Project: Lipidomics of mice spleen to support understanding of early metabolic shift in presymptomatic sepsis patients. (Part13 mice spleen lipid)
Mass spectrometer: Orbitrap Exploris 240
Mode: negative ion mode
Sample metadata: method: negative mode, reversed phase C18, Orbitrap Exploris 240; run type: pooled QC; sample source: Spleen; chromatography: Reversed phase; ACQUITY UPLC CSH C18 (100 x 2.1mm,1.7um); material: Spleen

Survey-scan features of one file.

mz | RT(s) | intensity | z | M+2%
796.599 | 490 | 5.0e5 | - | -
661.110 | 490 | 3.3e5 | - | -
865.593 | 491 | 7.0e5 | - | -
814.129 | 491 | 3.8e5 | - | -
839.185 | 492 | 1.3e6 | - | -
859.184 | 492 | 8.0e5 | - | -
744.026 | 492 | 5.9e5 | - | -
713.145 | 492 | 5.5e5 | - | -
862.598 | 492 | 1.0e6 | - | -
892.172 | 492 | 7.7e5 | - | -
902.179 | 492 | 6.3e5 | - | -
937.104 | 493 | 6.5e5 | - | -
813.127 | 493 | 6.3e5 | - | -
983.091 | 493 | 3.4e5 | 1 | -
829.579 | 493 | 1.6e6 | 1 | -
854.592 | 493 | 1.6e6 | 1 | -
875.158 | 493 | 1.5e6 | - | -
861.182 | 493 | 8.9e5 | - | -
860.184 | 493 | 7.5e5 | - | -
930.113 | 493 | 4.5e5 | - | -
920.082 | 493 | 4.5e5 | 1 | -
853.581 | 493 | 2.7e5 | - | -
960.050 | 494 | 6.5e5 | 1 | 54
863.600 | 495 | 5.9e5 | 1 | -
790.557 | 495 | 3.4e5 | - | -
1163.106 | 495 | 3.3e5 | - | -
896.562 | 495 | 3.3e5 | - | -
958.053 | 495 | 4.3e5 | 1 | -
810.566 | 496 | 1.4e6 | 1 | 19
1146.095 | 496 | 5.8e5 | 1 | 75
1145.092 | 496 | 4.9e5 | - | -
1164.107 | 496 | 4.1e5 | 1 | 59
1101.050 | 496 | 4.0e5 | 1 | -
970.084 | 496 | 3.0e5 | - | -
1055.041 | 497 | 5.4e5 | 1 | 101
876.156 | 498 | 6.6e5 | - | -
1131.132 | 498 | 5.3e5 | 1 | 103
1046.114 | 498 | 3.7e5 | 1 | -
445.084 | 499 | 8.1e5 | 1 | 23
882.486 | 499 | 4.1e5 | 1 | -
1090.111 | 499 | 3.3e5 | - | -
946.203 | 499 | 3.0e5 | - | -
885.054 | 499 | 2.8e5 | 1 | -
814.500 | 499 | 1.5e6 | 1 | 16
1086.129 | 499 | 1.4e6 | 1 | 64
1085.128 | 499 | 1.2e6 | - | -
902.113 | 499 | 1.2e6 | 1 | 51
595.099 | 499 | 1.1e6 | 1 | 43
795.167 | 499 | 1.0e6 | 1 | 40
877.119 | 499 | 8.0e5 | 1 | 68
757.191 | 499 | 7.6e5 | 1 | 65
967.174 | 499 | 6.8e5 | 1 | 64
944.457 | 499 | 5.8e5 | 1 | 17
829.193 | 499 | 3.1e5 | 1 | 54
844.473 | 499 | 3.0e5 | - | -
373.045 | 499 | 2.9e5 | - | -
793.170 | 500 | 9.6e5 | - | -
794.170 | 500 | 8.0e5 | - | -
820.189 | 500 | 6.5e5 | 1 | 57
892.085 | 501 | 1.2e6 | 1 | 83
876.469 | 501 | 9.0e5 | 1 | 14
1091.109 | 501 | 3.1e5 | 1 | -
937.181 | 501 | 2.8e6 | 1 | 82
804.106 | 501 | 6.1e5 | 1 | -
1054.153 | 501 | 5.7e5 | 1 | 40
1005.167 | 501 | 5.7e5 | 1 | -
941.168 | 501 | 4.0e5 | - | -
882.057 | 501 | 3.5e5 | 1 | 103
992.072 | 503 | 1.2e6 | - | -
862.092 | 503 | 3.2e5 | 1 | -
854.061 | 503 | 2.9e5 | 1 | 36
896.152 | 504 | 2.5e6 | 1 | 21
984.042 | 504 | 7.6e5 | 1 | 45
803.105 | 504 | 7.4e5 | - | -
995.072 | 504 | 5.4e5 | 1 | -
843.167 | 504 | 4.3e5 | 1 | 56
957.153 | 504 | 3.4e5 | 1 | 53
931.132 | 505 | 1.4e6 | 1 | 50
1007.149 | 505 | 1.3e6 | 1 | 61
929.132 | 505 | 1.1e6 | 1 | -
964.123 | 505 | 5.7e5 | 1 | 59
956.154 | 505 | 3.5e5 | - | -
963.123 | 505 | 5.6e5 | - | -
994.071 | 506 | 9.0e5 | - | -
993.072 | 506 | 8.9e5 | - | -
982.043 | 506 | 6.6e5 | 1 | -
817.157 | 507 | 1.6e6 | 1 | 67
727.108 | 507 | 9.5e5 | 1 | 50
934.128 | 507 | 4.4e5 | - | -
855.132 | 507 | 2.9e5 | - | -
804.196 | 508 | 4.4e5 | - | -
952.052 | 508 | 3.5e5 | 1 | 101
776.522 | 508 | 3.1e5 | 1 | -
962.082 | 508 | 3.0e5 | - | -
790.537 | 509 | 6.5e5 | 1 | -
841.578 | 509 | 2.8e5 | 1 | -
812.544 | 510 | 1.4e6 | 1 | 14
836.541 | 510 | 4.7e5 | 1 | 21
805.196 | 510 | 4.0e5 | 1 | -
740.523 | 510 | 2.6e6 | 1 | 14
